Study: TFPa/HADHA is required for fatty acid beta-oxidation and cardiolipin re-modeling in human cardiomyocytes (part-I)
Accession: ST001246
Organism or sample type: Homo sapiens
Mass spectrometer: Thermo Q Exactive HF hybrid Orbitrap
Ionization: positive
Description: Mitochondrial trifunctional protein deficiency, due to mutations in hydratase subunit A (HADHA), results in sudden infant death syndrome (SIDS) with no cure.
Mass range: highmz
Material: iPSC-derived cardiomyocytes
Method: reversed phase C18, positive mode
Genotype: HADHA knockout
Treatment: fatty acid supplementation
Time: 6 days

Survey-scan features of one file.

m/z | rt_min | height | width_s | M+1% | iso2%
1446.5948 | 4.63 | 1.0e5 | 4 | 130 | -
1917.1533 | 4.63 | 1.0e5 | 2 | - | -
1795.9085 | 4.64 | 2.1e5 | 3 | - | -
1419.6382 | 4.64 | 1.7e5 | 3 | - | -
1803.8957 | 4.64 | 1.5e5 | 2 | - | -
1438.1145 | 4.64 | 1.4e5 | 3 | 87 | -
1784.3961 | 4.64 | 1.4e5 | 2 | 122 | -
1848.8843 | 4.64 | 1.2e5 | 4 | 112 | -
1793.3903 | 4.64 | 1.2e5 | 3 | 139 | -
1847.3748 | 4.64 | 1.2e5 | 4 | 116 | -
1682.9638 | 4.64 | 9.0e4 | 2 | - | -
1433.6015 | 4.65 | 4.1e5 | 3 | 46 | -
1807.4036 | 4.65 | 3.5e5 | 3 | 60 | 74
1493.1114 | 4.65 | 3.5e5 | 2 | 89 | 68
1497.1310 | 4.65 | 3.3e5 | 3 | - | -
1442.6099 | 4.65 | 3.0e5 | 3 | 132 | -
1781.9162 | 4.65 | 2.7e5 | 3 | 43 | -
1446.1052 | 4.65 | 2.4e5 | 4 | - | -
1810.8907 | 4.65 | 2.4e5 | 4 | 70 | 50
1470.6020 | 4.65 | 2.3e5 | 4 | 167 | -
1795.4082 | 4.65 | 2.3e5 | 3 | 94 | -
1833.3792 | 4.65 | 2.1e5 | 4 | - | -
1443.1051 | 4.65 | 2.1e5 | 2 | 193 | -
1824.3838 | 4.65 | 2.1e5 | 3 | - | -
1776.8983 | 4.65 | 1.9e5 | 2 | 111 | -
1452.6094 | 4.65 | 1.8e5 | 2 | - | -
1835.3800 | 4.65 | 1.7e5 | 4 | 111 | 92
1835.8828 | 4.65 | 1.7e5 | 2 | 112 | -
1441.6068 | 4.65 | 1.6e5 | 3 | - | -
1467.6052 | 4.65 | 1.6e5 | 2 | 121 | 87
1507.6062 | 4.65 | 1.6e5 | 2 | - | -
1838.8730 | 4.65 | 1.5e5 | 3 | - | -
1424.1521 | 4.65 | 1.5e5 | 2 | - | -
1833.8844 | 4.65 | 1.5e5 | 4 | - | -
1860.8904 | 4.65 | 1.4e5 | 2 | - | -
1477.6040 | 4.65 | 1.4e5 | 5 | - | -
1854.8762 | 4.65 | 1.4e5 | 4 | - | -
1814.8915 | 4.65 | 1.4e5 | 3 | - | -
1592.1378 | 4.65 | 1.3e5 | 3 | - | -
1829.8860 | 4.65 | 1.3e5 | 2 | 92 | -
1872.3901 | 4.65 | 1.2e5 | 2 | - | -
1869.3684 | 4.65 | 1.2e5 | 4 | 117 | -
1866.3564 | 4.65 | 1.1e5 | 3 | 132 | -
1520.5943 | 4.65 | 1.0e5 | 5 | 211 | -
1875.8716 | 4.65 | 1.0e5 | 3 | - | -
1896.8498 | 4.65 | 9.6e4 | 4 | - | -
1448.4466 | 4.65 | 8.7e4 | 1 | - | -
1477.1134 | 4.65 | 3.0e5 | 5 | - | -
1612.1171 | 4.65 | 2.9e5 | 3 | 82 | 46
1484.5949 | 4.65 | 2.9e5 | 2 | 60 | 67
1499.0935 | 4.65 | 2.4e5 | 3 | - | -
1519.0985 | 4.65 | 2.4e5 | 2 | 122 | 90
1897.8492 | 4.65 | 2.3e5 | 2 | 44 | -
1481.5933 | 4.65 | 1.9e5 | 5 | 99 | 99
1845.8876 | 4.65 | 1.7e5 | 2 | 92 | 81
1494.6012 | 4.65 | 1.7e5 | 2 | 143 | -
1819.8899 | 4.65 | 1.6e5 | 4 | - | -
1821.8826 | 4.65 | 1.5e5 | 4 | 143 | -
1479.5969 | 4.65 | 1.5e5 | 2 | - | -
1858.3747 | 4.65 | 1.4e5 | 2 | - | -
1504.5876 | 4.65 | 1.3e5 | 2 | 107 | -
1842.3758 | 4.65 | 1.3e5 | 1 | - | -
1770.9211 | 4.65 | 1.3e5 | 3 | - | -
1871.8813 | 4.65 | 1.2e5 | 2 | - | -
1883.3746 | 4.65 | 1.2e5 | 2 | - | -
1490.5975 | 4.65 | 1.2e5 | 4 | 131 | -
1839.3775 | 4.65 | 1.0e5 | 4 | 121 | -
1890.3582 | 4.65 | 1.0e5 | 2 | 77 | -
1788.9027 | 4.65 | 1.0e5 | 3 | - | -
1856.3722 | 4.65 | 1.0e5 | 2 | - | -
1864.3667 | 4.65 | 1.0e5 | 1 | - | -
1844.3746 | 4.65 | 9.8e4 | 4 | - | -
1881.3536 | 4.65 | 9.0e4 | 2 | - | -
1881.8583 | 4.65 | 8.4e4 | 4 | 143 | -
1586.1014 | 4.66 | 3.7e5 | 3 | - | -
1526.1125 | 4.66 | 2.9e5 | 2 | 61 | 63
1587.0822 | 4.66 | 2.7e5 | 3 | - | -
1608.0771 | 4.66 | 2.7e5 | 2 | 75 | 56
1548.0930 | 4.66 | 2.4e5 | 3 | 106 | -
1554.0835 | 4.66 | 1.6e5 | 5 | - | -
1518.1016 | 4.66 | 1.5e5 | 2 | - | -
1545.0734 | 4.66 | 1.5e5 | 3 | 117 | -
1857.8706 | 4.66 | 1.3e5 | 5 | 61 | -
1531.6016 | 4.66 | 1.2e5 | 2 | - | -
1634.0936 | 4.66 | 1.1e5 | 3 | 118 | -
1892.8602 | 4.66 | 1.0e5 | 3 | - | -
1523.5858 | 4.66 | 1.0e5 | 2 | 86 | -
1514.5838 | 4.66 | 9.7e4 | 4 | 107 | 105
1864.8730 | 4.66 | 9.1e4 | 4 | 109 | -
1528.5786 | 4.66 | 8.2e4 | 2 | 118 | -
1929.8486 | 4.66 | 7.6e4 | 3 | - | -
1877.8536 | 4.66 | 6.9e4 | 5 | 87 | -
1920.8493 | 4.66 | 5.6e4 | 3 | - | -
1536.0683 | 4.67 | 3.7e5 | 2 | 93 | -
1560.0875 | 4.67 | 2.6e5 | 3 | - | -
1563.1112 | 4.67 | 2.3e5 | 4 | 137 | 108
1511.0508 | 4.67 | 2.1e5 | 2 | - | -
1541.0423 | 4.67 | 1.9e5 | 4 | 116 | -
1575.0528 | 4.67 | 1.8e5 | 3 | 83 | -
1570.0713 | 4.67 | 1.6e5 | 2 | - | -
1603.0769 | 4.67 | 1.4e5 | 3 | - | -
1497.5994 | 4.67 | 1.1e5 | 5 | 132 | 87
1885.8736 | 4.67 | 1.0e5 | 3 | 92 | -
1900.8633 | 4.67 | 9.8e4 | 2 | 79 | -
1581.0524 | 4.67 | 9.3e4 | 2 | - | -
1526.5725 | 4.67 | 8.9e4 | 5 | - | -
1895.8561 | 4.67 | 8.7e4 | 4 | - | -
1934.8471 | 4.67 | 8.0e4 | 4 | - | -
1918.8553 | 4.67 | 7.0e4 | 3 | - | -
1542.5602 | 4.67 | 6.6e4 | 3 | - | -
1903.8396 | 4.67 | 6.2e4 | 5 | 130 | -
1643.0210 | 4.67 | 6.1e4 | 2 | - | -
1951.8145 | 4.67 | 5.8e4 | 5 | - | -
1990.8169 | 4.67 | 4.9e4 | 4 | - | -
1566.5654 | 4.67 | 4.5e4 | 2 | - | -
1579.0742 | 4.67 | 8.1e4 | 7 | - | -
1626.0619 | 4.67 | 7.7e4 | 4 | - | -
1295.7819 | 4.68 | 1.2e5 | 3 | 59 | -
1631.0269 | 4.68 | 6.8e4 | 2 | - | -
1599.0343 | 4.68 | 5.9e4 | 4 | - | -
1937.8546 | 4.68 | 4.6e4 | 3 | - | -
1657.0479 | 4.68 | 3.8e4 | 4 | - | -
1513.5745 | 4.70 | 7.1e4 | 5 | - | -
1589.5551 | 4.70 | 6.5e4 | 4 | 96 | -
1530.5624 | 4.70 | 4.4e4 | 2 | - | -
1637.0629 | 4.70 | 3.9e5 | 3 | 112 | 59
1503.0595 | 4.70 | 3.1e5 | 2 | 100 | -
1590.1368 | 4.70 | 3.1e5 | 3 | 56 | 26
1529.0771 | 4.70 | 3.1e5 | 2 | 91 | 60
1551.0592 | 4.70 | 3.0e5 | 3 | 77 | 66
1525.0438 | 4.70 | 2.4e5 | 2 | 84 | 63
1468.0300 | 4.70 | 2.1e5 | 2 | 101 | -
1518.0601 | 4.70 | 1.9e5 | 4 | 92 | -
1540.0269 | 4.70 | 1.7e5 | 3 | - | -
1273.8019 | 4.70 | 1.6e5 | 3 | 53 | -
1592.0475 | 4.70 | 1.5e5 | 4 | - | -
1424.0626 | 4.70 | 1.5e5 | 2 | - | -
1588.1300 | 4.70 | 1.4e5 | 2 | - | -
1547.1042 | 4.70 | 1.3e5 | 3 | - | -
1632.0459 | 4.70 | 1.3e5 | 2 | 49 | -
1434.5558 | 4.70 | 1.2e5 | 2 | - | -
1480.0600 | 4.70 | 1.2e5 | 2 | 136 | -
1473.5739 | 4.70 | 1.1e5 | 2 | - | -
1525.5696 | 4.70 | 1.1e5 | 2 | - | -
1611.0344 | 4.70 | 1.1e5 | 2 | - | -
1478.0680 | 4.70 | 1.1e5 | 3 | - | -
1663.0814 | 4.70 | 1.0e5 | 2 | 102 | -
1461.5722 | 4.70 | 1.0e5 | 2 | - | -
1641.0944 | 4.70 | 1.0e5 | 3 | 107 | 97
1491.0198 | 4.70 | 9.9e4 | 2 | - | -
1463.5420 | 4.70 | 9.6e4 | 1 | - | -
1597.0346 | 4.70 | 9.4e4 | 3 | - | -
1562.0197 | 4.70 | 9.2e4 | 2 | 85 | -
1574.5644 | 4.70 | 8.7e4 | 3 | - | -
1926.8416 | 4.70 | 8.7e4 | 4 | 62 | -
1893.8559 | 4.70 | 8.6e4 | 4 | - | -
1919.8520 | 4.70 | 8.2e4 | 4 | - | -
1423.0611 | 4.70 | 8.1e4 | 2 | - | -
1501.5547 | 4.70 | 8.0e4 | 2 | 201 | -
1645.0053 | 4.70 | 7.9e4 | 2 | - | -
1233.7840 | 4.70 | 7.5e4 | 5 | 97 | -
1534.5653 | 4.70 | 7.4e4 | 2 | 131 | -
1612.0162 | 4.70 | 7.4e4 | 2 | - | -
1604.0091 | 4.70 | 7.1e4 | 3 | - | -
1606.0161 | 4.70 | 7.0e4 | 2 | - | -
1884.8791 | 4.70 | 7.0e4 | 3 | - | -
1964.8369 | 4.70 | 6.9e4 | 4 | 126 | -
1560.5636 | 4.70 | 6.7e4 | 3 | - | -
1563.5521 | 4.70 | 6.7e4 | 3 | 147 | -
1907.8375 | 4.70 | 6.6e4 | 4 | - | -
1915.8563 | 4.70 | 6.6e4 | 3 | - | -
1585.5603 | 4.70 | 6.6e4 | 2 | - | -
1615.5515 | 4.70 | 6.1e4 | 3 | - | -
1577.5553 | 4.70 | 5.9e4 | 4 | - | -
1603.5397 | 4.70 | 5.9e4 | 4 | - | -
1930.8375 | 4.70 | 5.8e4 | 4 | 129 | -
1551.5597 | 4.70 | 5.5e4 | 4 | 145 | -
1948.8405 | 4.70 | 5.5e4 | 3 | 109 | 107
1558.0241 | 4.70 | 5.5e4 | 4 | - | -
1671.0319 | 4.70 | 5.4e4 | 3 | - | -
1544.5554 | 4.70 | 5.3e4 | 3 | - | -
1922.8359 | 4.70 | 5.2e4 | 3 | - | -
1944.8355 | 4.70 | 5.2e4 | 4 | - | -
1593.5417 | 4.70 | 5.1e4 | 2 | - | -
1598.5394 | 4.70 | 4.8e4 | 4 | - | -
1620.5466 | 4.70 | 4.7e4 | 4 | - | -
1971.8244 | 4.70 | 4.5e4 | 4 | - | -
1987.8166 | 4.70 | 4.5e4 | 4 | - | -
1600.5534 | 4.70 | 4.5e4 | 3 | - | -
1556.5539 | 4.70 | 4.4e4 | 3 | - | -
1445.0893 | 4.71 | 7.9e4 | 2 | - | -
1450.0856 | 4.71 | 7.0e4 | 4 | 91 | -
1576.5603 | 4.71 | 6.3e4 | 3 | 263 | -
1565.0470 | 4.72 | 3.8e5 | 3 | 99 | 51
1496.1067 | 4.72 | 3.5e5 | 3 | 93 | -
1476.0992 | 4.72 | 1.9e5 | 2 | 82 | -
1413.1656 | 4.72 | 1.9e5 | 2 | - | -
1619.1060 | 4.72 | 1.3e5 | 2 | 70 | -
1613.5613 | 4.72 | 8.7e4 | 2 | - | -
1582.0212 | 4.72 | 6.1e4 | 4 | - | -
1630.5412 | 4.72 | 5.3e4 | 4 | - | -
1668.0089 | 4.72 | 5.3e4 | 5 | - | -
1611.5498 | 4.72 | 4.7e4 | 4 | - | -
1418.8446 | 4.72 | 3.7e4 | 3 | - | -
1587.0407 | 4.73 | 3.6e5 | 3 | 76 | 45
1485.1351 | 4.73 | 1.3e5 | 2 | 61 | -
1586.0412 | 4.73 | 1.1e5 | 3 | - | -
1428.0416 | 4.73 | 7.3e4 | 2 | 101 | 42
1259.7959 | 4.73 | 5.4e4 | 4 | - | -
1608.0299 | 4.73 | 5.1e4 | 3 | - | -
1801.1368 | 4.73 | 5.1e4 | 2 | - | -
1680.0189 | 4.73 | 4.8e4 | 2 | - | -
1599.0598 | 4.73 | 9.2e4 | 7 | 94 | -
1581.0304 | 4.73 | 7.3e4 | 3 | 79 | 68
1646.0241 | 4.73 | 6.3e4 | 5 | - | -
1439.8230 | 4.74 | 8.7e4 | 3 | 65 | -
1634.0847 | 4.74 | 7.2e4 | 2 | - | -
1636.0801 | 4.74 | 5.3e4 | 2 | - | -
1749.1110 | 4.74 | 2.0e5 | 4 | - | -
1612.0890 | 4.74 | 1.4e5 | 4 | - | -
1720.0641 | 4.74 | 1.0e5 | 2 | - | -
1605.0770 | 4.74 | 5.8e4 | 4 | - | -
1205.7480 | 4.75 | 6.2e4 | 2 | 70 | -
1713.0334 | 4.75 | 4.1e4 | 2 | - | -
1631.0741 | 4.75 | 8.0e4 | 3 | - | -
1597.0597 | 4.75 | 7.1e4 | 1 | 107 | -
1645.0332 | 4.75 | 5.6e4 | 2 | 120 | -
1589.1118 | 4.75 | 4.6e4 | 1 | - | -
1300.2917 | 4.75 | 4.0e4 | 2 | - | -
1623.0717 | 4.76 | 3.4e5 | 3 | 91 | 59
1573.0534 | 4.76 | 3.1e5 | 2 | 82 | 49
1695.0686 | 4.76 | 2.7e5 | 2 | - | -
1648.0819 | 4.76 | 1.8e5 | 3 | - | -
1717.0494 | 4.76 | 1.5e5 | 3 | 162 | -
1559.0523 | 4.76 | 1.4e5 | 2 | 81 | -
1637.0995 | 4.76 | 1.4e5 | 2 | 102 | -
1739.0355 | 4.76 | 9.1e4 | 2 | 152 | -
1622.0656 | 4.76 | 8.0e4 | 1 | - | -
1572.0425 | 4.76 | 7.9e4 | 1 | - | -
1585.0650 | 4.76 | 5.9e4 | 3 | - | -
1670.0486 | 4.76 | 5.8e4 | 2 | - | -
1716.0559 | 4.76 | 5.7e4 | 2 | - | -
1718.5546 | 4.76 | 5.2e4 | 2 | - | -
1562.0735 | 4.76 | 5.0e4 | 2 | 74 | -
1606.0689 | 4.76 | 4.7e4 | 2 | - | -
1682.0753 | 4.76 | 4.0e4 | 5 | 102 | -
1727.9996 | 4.76 | 3.7e4 | 1 | 96 | -
1604.0768 | 4.76 | 4.8e4 | 7 | - | -
1732.9927 | 4.76 | 4.3e4 | 1 | - | -
1667.0181 | 4.76 | 4.1e4 | 2 | 128 | -
1699.1006 | 4.76 | 3.7e5 | 5 | 98 | 63
1613.0710 | 4.76 | 1.5e5 | 2 | 70 | -
1712.0258 | 4.76 | 4.8e4 | 2 | - | -
1693.0204 | 4.76 | 4.1e4 | 3 | - | -
1460.0688 | 4.76 | 4.0e4 | 4 | - | -
1768.0717 | 4.77 | 2.5e5 | 1 | 84 | -
1461.1421 | 4.77 | 1.6e5 | 4 | 79 | 26
1591.0669 | 4.77 | 1.6e5 | 1 | 96 | -
1790.0556 | 4.77 | 1.6e5 | 1 | - | -
1509.1292 | 4.77 | 1.4e5 | 2 | 47 | -
1767.0642 | 4.77 | 1.2e5 | 1 | - | -
1721.0746 | 4.77 | 8.3e4 | 3 | 111 | -
1771.0781 | 4.77 | 6.3e4 | 2 | - | -
1789.0508 | 4.77 | 6.3e4 | 1 | - | -
1762.0449 | 4.77 | 6.3e4 | 2 | - | -
1732.0509 | 4.77 | 5.7e4 | 2 | - | -
1744.0616 | 4.77 | 5.2e4 | 2 | - | -
1272.2974 | 4.77 | 5.1e4 | 2 | 78 | 52
1226.8104 | 4.77 | 5.0e4 | 2 | 51 | -
1765.0423 | 4.77 | 4.6e4 | 2 | 81 | -
1260.7972 | 4.77 | 4.1e4 | 3 | - | -
1685.0905 | 4.77 | 3.8e4 | 5 | 105 | -
1758.0488 | 4.77 | 3.7e4 | 2 | - | -
1778.0123 | 4.77 | 3.7e4 | 1 | - | -
1663.0739 | 4.77 | 3.1e5 | 2 | 91 | 54
1568.0861 | 4.77 | 2.1e5 | 2 | 145 | -
1745.0802 | 4.77 | 1.9e5 | 2 | - | -
1601.0653 | 4.77 | 1.7e5 | 10 | - | -
1297.8049 | 4.77 | 8.2e4 | 2 | 81 | -
1794.5911 | 4.77 | 5.9e4 | 2 | - | -
1782.0731 | 4.77 | 4.2e4 | 2 | - | -
1208.8081 | 4.77 | 3.7e4 | 2 | - | -
1522.1194 | 4.78 | 2.3e5 | 3 | - | -
1840.0688 | 4.78 | 2.2e5 | 2 | 105 | 57
1594.0916 | 4.78 | 2.1e5 | 3 | - | -
1486.0797 | 4.78 | 1.8e5 | 2 | 98 | -
1741.1284 | 4.78 | 1.4e5 | 3 | 100 | 50
1502.1174 | 4.78 | 1.2e5 | 3 | 75 | -
1818.5864 | 4.78 | 9.8e4 | 1 | - | -
1719.1411 | 4.78 | 7.8e4 | 2 | 132 | -
1662.0946 | 4.78 | 7.6e4 | 6 | - | -
1465.3141 | 4.78 | 6.9e4 | 2 | - | -
1473.0778 | 4.78 | 6.4e4 | 2 | - | -
1710.0961 | 4.78 | 6.3e4 | 3 | 106 | -
1834.0490 | 4.78 | 6.2e4 | 2 | 110 | -
1828.0399 | 4.78 | 5.6e4 | 2 | - | -
1283.3048 | 4.78 | 4.7e4 | 2 | 134 | -
1817.0603 | 4.78 | 4.3e4 | 2 | - | -
1420.0394 | 4.78 | 4.2e4 | 3 | - | -
1813.0707 | 4.79 | 1.6e5 | 3 | 55 | 31
1807.0921 | 4.79 | 4.9e4 | 2 | 142 | -
1350.3113 | 4.79 | 4.4e4 | 2 | - | -
1361.8024 | 4.79 | 3.8e4 | 2 | - | -
1534.1154 | 4.80 | 2.0e5 | 3 | 58 | -
1772.1016 | 4.80 | 1.9e5 | 3 | 129 | -
1728.1217 | 4.80 | 1.0e5 | 3 | - | -
1688.1180 | 4.80 | 8.9e4 | 2 | 103 | 63
1659.0801 | 4.80 | 7.7e4 | 4 | - | -
1767.1482 | 4.80 | 3.2e5 | 2 | 79 | 53
1583.1184 | 4.80 | 1.9e5 | 6 | 110 | -
1812.0713 | 4.80 | 1.2e5 | 3 | - | -
1559.1303 | 4.80 | 1.0e5 | 2 | 73 | -
1661.0866 | 4.80 | 9.0e4 | 6 | - | -
1679.1242 | 4.80 | 7.6e4 | 3 | 39 | -
1703.1085 | 4.81 | 7.8e4 | 3 | - | -
1615.1548 | 4.82 | 1.4e5 | 2 | - | -
1623.1289 | 4.82 | 4.1e5 | 3 | - | -
1572.1263 | 4.82 | 1.7e5 | 3 | - | -
1486.1434 | 4.82 | 1.7e5 | 2 | - | -
1635.0855 | 4.83 | 3.8e5 | 4 | 156 | 80
1511.1507 | 4.83 | 3.2e5 | 2 | 77 | -
1618.0963 | 4.83 | 2.7e5 | 2 | - | -
1525.1377 | 4.83 | 2.3e5 | 3 | - | -
1713.0954 | 4.83 | 2.0e5 | 3 | 105 | -
1628.0902 | 4.84 | 2.8e5 | 4 | - | -
1552.1253 | 4.84 | 2.3e5 | 3 | - | -
1200.8087 | 4.84 | 2.0e5 | 3 | - | -
1458.0603 | 4.84 | 1.7e5 | 4 | - | -
1591.5957 | 4.85 | 4.2e5 | 3 | 65 | -
1565.4395 | 4.85 | 3.8e5 | 4 | 124 | -
1494.0634 | 4.85 | 3.0e5 | 4 | 104 | -
1614.6080 | 4.85 | 2.2e5 | 3 | - | -
1485.1360 | 4.85 | 1.8e5 | 4 | - | -
1587.6154 | 4.86 | 3.4e5 | 2 | 73 | -
1524.1216 | 4.86 | 2.8e5 | 4 | - | -
1561.6038 | 4.86 | 2.4e5 | 2 | 135 | -
1941.3879 | 4.86 | 2.3e5 | 4 | - | -
1447.0517 | 4.86 | 2.1e5 | 3 | - | -
1639.6172 | 4.86 | 2.0e5 | 3 | - | -
1667.1013 | 4.87 | 3.6e5 | 5 | 98 | -
1526.0462 | 4.87 | 3.5e5 | 3 | - | -
1486.0725 | 4.87 | 2.5e5 | 2 | - | -
1444.0135 | 4.87 | 1.6e5 | 2 | - | -
1979.8917 | 4.87 | 1.5e5 | 3 | - | -
1552.0637 | 4.88 | 3.8e5 | 2 | - | -
1471.0354 | 4.88 | 3.2e5 | 3 | 92 | -
1585.0666 | 4.88 | 2.3e5 | 3 | - | -
1477.0365 | 4.88 | 1.8e5 | 2 | - | -
1604.0920 | 4.88 | 1.6e5 | 4 | - | -
1574.6093 | 4.88 | 1.2e5 | 3 | - | -
1579.0864 | 4.88 | 3.5e5 | 3 | 110 | 65
1560.0580 | 4.88 | 3.2e5 | 2 | - | -
1625.0790 | 4.88 | 3.1e5 | 2 | - | -
1470.0270 | 4.88 | 1.9e5 | 3 | - | -
1675.0900 | 4.89 | 2.7e5 | 3 | - | -
1463.1550 | 4.89 | 2.6e5 | 6 | - | -
1526.6191 | 4.89 | 1.2e5 | 4 | - | -
1956.9053 | 4.90 | 2.7e5 | 3 | 66 | -
1701.1062 | 4.90 | 2.7e5 | 3 | 72 | -
1986.8844 | 4.90 | 2.3e5 | 2 | - | -
1954.8793 | 4.90 | 2.1e5 | 2 | - | -
1926.8692 | 4.90 | 2.1e5 | 3 | - | -
1937.3687 | 4.90 | 1.9e5 | 4 | - | -
1606.1015 | 4.90 | 1.2e5 | 2 | - | -
1478.1154 | 4.91 | 4.1e5 | 3 | 123 | -
1974.8871 | 4.91 | 2.7e5 | 7 | - | -
1963.3866 | 4.91 | 2.6e5 | 8 | - | -
1971.8777 | 4.91 | 2.0e5 | 2 | - | -
1921.4124 | 4.92 | 4.0e5 | 4 | - | -
1459.0684 | 4.92 | 3.7e5 | 4 | - | -
1956.4108 | 4.92 | 3.4e5 | 4 | 76 | -
1959.9001 | 4.92 | 2.9e5 | 7 | - | -
1585.1451 | 4.92 | 2.6e5 | 4 | - | -
1547.5999 | 4.92 | 1.9e5 | 7 | - | -
1496.0476 | 4.92 | 1.8e5 | 4 | - | -
1933.4093 | 4.93 | 4.1e5 | 4 | - | -
1901.8761 | 4.93 | 2.0e5 | 4 | - | -
1975.9049 | 4.93 | 4.1e5 | 5 | 137 | -
1567.6052 | 4.93 | 3.9e5 | 4 | - | -
1642.1723 | 4.93 | 2.1e5 | 4 | - | -
1946.3811 | 4.94 | 4.2e5 | 3 | 120 | -
1488.1051 | 4.94 | 4.0e5 | 3 | - | -
1914.3862 | 4.94 | 4.0e5 | 5 | 161 | -
1921.8899 | 4.95 | 3.6e5 | 4 | - | -
1932.9058 | 4.96 | 4.1e5 | 5 | - | -
1926.3911 | 4.96 | 3.6e5 | 5 | 116 | -
1950.8909 | 4.96 | 3.2e5 | 9 | 155 | -
1955.8938 | 4.96 | 3.0e5 | 4 | - | -
1548.5967 | 4.96 | 2.8e5 | 2 | - | -
1958.8910 | 4.96 | 2.7e5 | 4 | - | -
1916.3731 | 4.96 | 2.5e5 | 2 | - | -
1944.4128 | 4.97 | 4.2e5 | 4 | - | -
1601.0691 | 4.97 | 4.0e5 | 7 | - | -
1537.0734 | 4.97 | 3.4e5 | 3 | - | -
1556.6134 | 4.97 | 3.4e5 | 3 | - | -
1945.9008 | 4.97 | 3.3e5 | 3 | 152 | -
1973.8809 | 4.97 | 2.2e5 | 3 | - | -
1577.6193 | 4.98 | 3.1e5 | 4 | - | -
1941.3808 | 4.98 | 2.9e5 | 4 | - | -
1935.3714 | 4.98 | 2.9e5 | 2 | - | -
